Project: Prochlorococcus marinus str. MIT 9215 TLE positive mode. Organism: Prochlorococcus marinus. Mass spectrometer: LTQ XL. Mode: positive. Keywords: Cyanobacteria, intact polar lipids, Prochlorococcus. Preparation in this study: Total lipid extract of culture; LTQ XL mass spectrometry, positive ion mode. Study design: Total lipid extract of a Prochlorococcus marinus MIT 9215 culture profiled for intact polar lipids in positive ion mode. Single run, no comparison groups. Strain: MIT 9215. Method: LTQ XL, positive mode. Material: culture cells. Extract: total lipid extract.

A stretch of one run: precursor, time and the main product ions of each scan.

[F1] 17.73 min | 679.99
(618.5547 0.25)
(620.2914 0.18)
(621.3134 0.19)
(623.3418 0.28)
(636.5698 0.18)
(647.2753 0.20)
(660.5389 0.64)
(661.4421 0.64)
(662.5549 0.85)
(663.4223 1.00)

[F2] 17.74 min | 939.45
(554.2057 0.03)
(627.2254 1.00)
(628.2130 0.52)
(629.2287 0.23)
(630.2907 0.03)
(659.2209 0.11)
(660.2238 0.05)
(661.2099 0.02)

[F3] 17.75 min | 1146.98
(867.3854 0.12)
(868.2942 0.13)
(869.4528 0.11)
(951.3264 0.26)
(952.3094 0.35)
(953.3790 1.00)
(1005.9928 0.09)
(1113.4844 0.12)
(1127.2576 0.10)
(1128.4088 0.09)

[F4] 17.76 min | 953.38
(553.3159 0.24)
(625.1340 1.00)
(626.0467 0.05)
(641.3387 0.05)
(642.4335 0.30)
(643.2933 0.32)
(644.3239 0.09)
(673.6067 0.03)
(674.2773 0.17)
(675.3222 0.04)

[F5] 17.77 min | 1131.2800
(627.2104 0.20)
(659.1215 0.03)
(935.3835 0.04)
(936.7365 0.10)
(937.4338 1.00)
(1099.2261 0.03)

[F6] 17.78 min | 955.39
(553.2946 0.19)
(554.2615 0.10)
(555.3069 0.05)
(625.1546 1.00)
(626.2134 0.54)
(627.2213 0.20)
(643.1442 0.52)
(644.1887 0.23)
(645.2728 0.08)
(675.1245 0.09)

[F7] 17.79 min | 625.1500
(521.2143 0.02)
(549.2273 0.05)
(550.3109 0.02)
(553.1946 1.00)
(554.1887 0.32)
(566.1942 0.03)
(593.2411 0.10)
(594.2821 0.04)
(607.2203 0.11)
(608.2190 0.06)

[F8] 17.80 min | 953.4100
(553.2150 0.25)
(625.1589 1.00)
(643.1513 0.41)
(675.2964 0.05)

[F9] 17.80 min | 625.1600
(521.2881 0.02)
(549.2896 0.05)
(553.2048 1.00)
(554.2180 0.02)
(565.2108 0.03)
(593.1828 0.10)
(607.2203 0.13)

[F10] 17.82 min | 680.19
(605.3303 0.12)
(619.0072 0.19)
(621.3165 0.13)
(647.2129 0.14)
(649.2510 0.10)
(660.4821 0.18)
(661.3434 0.45)
(662.3164 0.25)
(663.3337 1.00)
(678.4976 0.09)

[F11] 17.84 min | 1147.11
(643.2307 0.04)
(867.3394 0.07)
(869.4131 0.07)
(951.3817 0.11)
(952.5203 0.26)
(953.4438 1.00)
(1006.1414 0.04)
(1007.2610 0.04)
(1127.5177 0.04)
(1129.6277 0.04)

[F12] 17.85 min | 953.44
(553.3010 0.26)
(625.2042 1.00)
(626.2429 0.03)
(642.1896 0.07)
(643.1778 0.38)
(674.2476 0.05)
(675.2558 0.07)

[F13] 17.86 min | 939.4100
(554.1889 0.04)
(627.2616 1.00)
(628.2139 0.53)
(629.1828 0.24)
(630.1703 0.03)
(659.2072 0.12)
(660.2274 0.06)
(661.2317 0.02)

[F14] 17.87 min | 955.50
(553.2501 0.18)
(554.2338 0.12)
(555.2181 0.05)
(625.2155 1.00)
(626.2291 0.51)
(627.1857 0.24)
(643.1506 0.54)
(644.2065 0.24)
(645.1749 0.09)
(675.1517 0.09)

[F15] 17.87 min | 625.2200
(521.2195 0.02)
(549.2499 0.05)
(550.2126 0.02)
(553.1942 1.00)
(554.2077 0.39)
(566.1952 0.03)
(593.2202 0.10)
(594.2052 0.05)
(607.2703 0.12)
(608.3123 0.06)

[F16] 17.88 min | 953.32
(553.2218 0.28)
(625.1807 1.00)
(643.1412 0.41)
(675.2247 0.06)

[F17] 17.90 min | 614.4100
(221.0619 0.04)
(301.0491 0.04)
(356.1542 0.05)
(357.0827 0.05)
(358.1304 0.08)
(415.2633 1.00)
(553.2475 0.19)
(554.2944 0.06)
(596.5029 0.07)
(597.3326 0.32)

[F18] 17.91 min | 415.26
(133.0612 1.00)
(177.0751 0.74)
(221.0497 0.35)
(265.1400 0.15)
(283.1171 0.07)
(309.0295 0.18)
(327.1945 0.47)
(353.2180 0.08)
(371.3082 0.54)
(397.2255 0.08)

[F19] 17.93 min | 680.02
(605.2756 0.25)
(618.6185 0.33)
(621.4783 0.20)
(623.4614 0.34)
(649.1175 0.25)
(660.7431 0.42)
(661.4899 0.63)
(662.4797 0.36)
(663.3845 1.00)
(664.3779 0.26)

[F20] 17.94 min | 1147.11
(867.3123 0.07)
(868.2640 0.08)
(869.2856 0.10)
(951.3881 0.23)
(952.5082 0.30)
(953.4324 1.00)
(954.2893 0.06)
(1113.3212 0.09)
(1127.6167 0.07)
(1128.5496 0.07)

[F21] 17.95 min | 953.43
(553.2960 0.23)
(625.1362 1.00)
(626.2574 0.04)
(642.4459 0.14)
(643.2479 0.42)
(644.4651 0.02)
(673.3271 0.05)
(674.3303 0.07)
(675.1434 0.08)

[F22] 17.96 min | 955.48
(553.2186 0.19)
(554.2164 0.11)
(555.2773 0.06)
(625.1700 1.00)
(626.1631 0.55)
(627.1870 0.23)
(643.2231 0.55)
(644.1918 0.25)
(645.1909 0.10)
(675.1470 0.11)

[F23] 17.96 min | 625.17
(521.2841 0.02)
(549.2039 0.06)
(553.1947 1.00)
(554.1874 0.38)
(565.2954 0.02)
(566.2232 0.03)
(593.2348 0.10)
(594.2088 0.05)
(607.2399 0.13)
(608.2128 0.07)

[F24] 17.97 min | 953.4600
(553.2262 0.26)
(554.2905 0.04)
(625.1642 1.00)
(626.2078 0.12)
(643.1371 0.42)
(644.1523 0.06)
(675.0643 0.08)

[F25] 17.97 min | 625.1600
(521.4177 0.02)
(549.2105 0.05)
(553.1998 1.00)
(554.1947 0.06)
(565.1612 0.02)
(566.3023 0.02)
(593.2289 0.11)
(607.2931 0.15)

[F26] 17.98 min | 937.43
(554.2541 0.04)
(627.2549 1.00)
(628.2488 0.11)
(659.2408 0.11)

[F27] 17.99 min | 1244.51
(611.4199 0.14)
(612.4338 0.06)
(614.3572 0.99)
(615.5216 0.27)
(629.3868 0.12)
(1206.6526 0.06)
(1224.0168 0.09)
(1224.6373 1.00)
(1225.6304 0.64)
(1226.7562 0.11)

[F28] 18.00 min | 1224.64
(352.3157 0.03)
(370.2645 0.13)
(593.3953 0.02)
(596.3401 0.06)
(611.4187 0.23)
(614.4833 1.00)
(674.2856 0.03)
(965.6912 0.02)
(1206.2579 0.05)
(1206.9404 0.15)

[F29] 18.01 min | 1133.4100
(627.2375 0.09)
(628.2707 0.06)
(629.3522 0.02)
(659.1392 0.02)
(853.3250 0.03)
(937.4060 1.00)
(938.4225 0.76)
(939.4254 0.15)
(1099.2646 0.03)
(1100.2627 0.03)

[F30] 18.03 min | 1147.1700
(867.2783 0.06)
(868.3052 0.07)
(951.4187 0.22)
(952.5156 0.28)
(953.4048 1.00)
(954.4568 0.04)
(1113.5940 0.05)
(1114.5378 0.05)
(1127.7231 0.06)
(1129.7015 0.05)

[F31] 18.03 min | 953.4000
(553.3677 0.29)
(593.3049 0.03)
(607.3975 0.02)
(625.1110 1.00)
(626.1635 0.13)
(642.5763 0.13)
(643.2337 0.41)
(673.3631 0.04)
(674.4960 0.14)
(675.3234 0.20)

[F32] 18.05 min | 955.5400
(553.2408 0.18)
(554.2609 0.14)
(625.1667 1.00)
(626.1671 0.74)
(627.1844 0.34)
(643.1312 0.53)
(644.1687 0.36)
(645.1762 0.17)
(675.2623 0.17)
(676.2328 0.11)

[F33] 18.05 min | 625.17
(549.2377 0.05)
(550.2817 0.03)
(553.2836 1.00)
(554.2341 0.39)
(565.1154 0.03)
(566.2291 0.03)
(593.2014 0.10)
(594.2153 0.06)
(607.2223 0.17)
(608.2313 0.11)

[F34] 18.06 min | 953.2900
(553.2878 0.27)
(625.1252 1.00)
(643.1244 0.48)
(675.1120 0.17)

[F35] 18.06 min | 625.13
(521.3597 0.02)
(549.1896 0.07)
(553.2166 1.00)
(565.1790 0.03)
(566.2626 0.02)
(593.1910 0.12)
(607.2404 0.21)

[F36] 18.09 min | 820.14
(542.2591 0.35)
(549.4907 0.41)
(563.6026 0.42)
(626.5713 0.34)
(761.1617 0.36)
(773.3571 0.40)
(775.4257 0.35)
(789.3090 0.35)
(801.4556 0.72)
(803.6183 1.00)

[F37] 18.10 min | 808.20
(537.4311 0.42)
(576.9807 0.37)
(597.2819 0.73)
(618.5942 0.48)
(749.4316 0.29)
(775.2977 0.30)
(788.6172 0.86)
(789.9827 1.00)
(791.1382 0.45)
(792.0388 0.37)

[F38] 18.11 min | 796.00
(523.5529 0.60)
(524.4435 0.42)
(537.6206 0.41)
(606.7624 0.87)
(723.4068 0.71)
(735.5387 0.66)
(769.2361 0.50)
(776.4329 0.44)
(777.3402 0.57)
(778.1122 1.00)

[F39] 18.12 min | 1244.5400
(370.3751 0.05)
(611.4167 0.14)
(614.4147 0.85)
(615.4563 0.22)
(629.3251 0.11)
(674.2254 0.05)
(1206.6377 0.05)
(1224.6106 1.00)
(1225.6893 0.58)
(1226.7822 0.08)

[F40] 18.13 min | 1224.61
(370.3137 0.13)
(596.3599 0.04)
(611.4740 0.23)
(614.4369 1.00)
(674.2823 0.04)
(1206.7249 0.22)

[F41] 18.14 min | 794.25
(549.5441 0.62)
(723.5605 0.67)
(724.7928 0.34)
(734.7923 0.39)
(758.5901 0.43)
(761.3542 0.41)
(762.3113 0.46)
(774.7601 0.80)
(775.4477 1.00)
(776.3972 0.69)

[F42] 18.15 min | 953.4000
(553.2512 0.23)
(607.2599 0.03)
(625.1615 1.00)
(626.1586 0.03)
(643.1501 0.50)
(675.2268 0.33)

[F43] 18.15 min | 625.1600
(521.2215 0.02)
(549.2866 0.09)
(553.1910 1.00)
(554.2751 0.03)
(565.1890 0.05)
(566.2533 0.02)
(593.2343 0.12)
(607.2314 0.37)

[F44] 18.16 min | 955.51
(553.2046 0.15)
(625.1619 1.00)
(626.1968 0.59)
(627.1862 0.26)
(643.1572 0.63)
(644.1905 0.31)
(645.1949 0.14)
(675.2062 0.46)
(676.2280 0.22)
(677.3116 0.11)

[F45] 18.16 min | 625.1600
(549.2432 0.09)
(550.3208 0.04)
(553.2066 1.00)
(554.2067 0.40)
(565.1823 0.04)
(566.1873 0.04)
(593.1719 0.12)
(594.2513 0.07)
(607.2057 0.33)
(608.2321 0.17)

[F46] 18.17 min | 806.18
(548.3903 0.60)
(597.5739 0.37)
(610.7974 0.48)
(666.0096 0.37)
(759.2592 0.50)
(762.3217 0.33)
(773.2592 0.42)
(787.4684 1.00)
(788.9841 0.41)
(797.9360 0.38)

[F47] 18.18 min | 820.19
(463.2813 0.67)
(547.6063 0.42)
(549.5112 0.54)
(563.4811 0.54)
(747.4761 0.45)
(787.5648 0.40)
(800.9183 1.00)
(801.9122 0.72)
(802.8970 0.61)
(803.7394 0.63)

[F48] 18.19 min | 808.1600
(535.6277 1.00)
(577.2839 0.56)
(597.4009 0.83)
(613.3886 0.44)
(746.7598 0.76)
(775.7398 0.54)
(788.7608 0.88)
(789.4508 0.48)
(790.6215 0.44)
(791.4301 0.54)

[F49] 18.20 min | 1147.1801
(643.2552 0.03)
(675.3910 0.04)
(867.4196 0.03)
(951.3771 0.19)
(952.5968 0.23)
(953.4204 1.00)
(954.3665 0.05)
(1113.5312 0.03)
(1128.3171 0.04)
(1129.7439 0.03)

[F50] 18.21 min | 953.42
(553.2816 0.15)
(570.2214 0.02)
(607.2191 0.05)
(625.1830 1.00)
(626.1243 0.08)
(642.5475 0.08)
(643.2045 0.51)
(644.2171 0.06)
(674.3504 0.09)
(675.2818 0.56)

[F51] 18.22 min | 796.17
(521.4529 0.34)
(523.5417 1.00)
(539.4277 0.43)
(723.4385 0.92)
(724.3915 0.41)
(735.1411 0.47)
(776.8525 0.36)
(777.7296 0.85)
(778.6883 0.45)
(782.1172 0.43)

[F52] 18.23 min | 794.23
(654.6814 0.42)
(696.6771 0.46)
(706.1959 0.42)
(723.5049 0.63)
(735.0490 0.41)
(774.7560 0.54)
(775.4382 0.67)
(776.6266 0.80)
(778.5667 0.54)
(794.2365 1.00)

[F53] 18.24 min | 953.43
(553.2671 0.20)
(607.1957 0.04)
(625.1716 1.00)
(626.2209 0.10)
(643.1348 0.56)
(644.2271 0.04)
(675.2038 0.55)
(676.2203 0.04)

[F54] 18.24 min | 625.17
(521.2797 0.02)
(549.2223 0.13)
(553.2072 1.00)
(554.3151 0.04)
(565.1686 0.06)
(566.3013 0.03)
(593.1713 0.16)
(607.2369 0.50)
(608.3314 0.02)

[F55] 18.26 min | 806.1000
(535.3617 0.73)
(549.5765 0.39)
(597.2686 0.49)
(730.6649 0.36)
(745.1624 0.41)
(786.6452 0.52)
(787.5716 1.00)
(788.6226 0.49)
(790.8117 0.38)
(793.0391 0.36)

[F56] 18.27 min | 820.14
(464.8722 0.38)
(515.2891 0.38)
(521.6463 0.36)
(537.3371 0.49)
(547.4986 0.40)
(549.3646 1.00)
(603.5099 0.68)
(631.6339 0.87)
(802.6492 0.89)
(803.4164 0.46)

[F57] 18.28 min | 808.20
(535.5861 0.69)
(591.3593 0.33)
(597.3010 0.42)
(617.6688 0.35)
(618.6143 0.93)
(667.6521 0.33)
(747.1969 0.43)
(788.6560 0.33)
(789.3073 0.53)
(790.3365 1.00)

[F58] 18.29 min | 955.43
(553.2372 0.14)
(625.1799 1.00)
(626.1802 0.54)
(627.2042 0.24)
(643.1487 0.68)
(644.2067 0.34)
(645.2317 0.13)
(675.1904 0.76)
(676.2334 0.37)
(677.2255 0.15)

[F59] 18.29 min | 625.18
(549.2843 0.13)
(550.2248 0.06)
(553.2139 1.00)
(554.2143 0.38)
(565.0859 0.06)
(566.2711 0.05)
(593.1968 0.15)
(594.3150 0.07)
(607.2371 0.50)
(608.2836 0.22)

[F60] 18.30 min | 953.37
(553.2133 0.18)
(570.2416 0.02)
(593.1107 0.02)
(607.2872 0.06)
(625.1475 1.00)
(643.1383 0.64)
(675.2101 0.69)
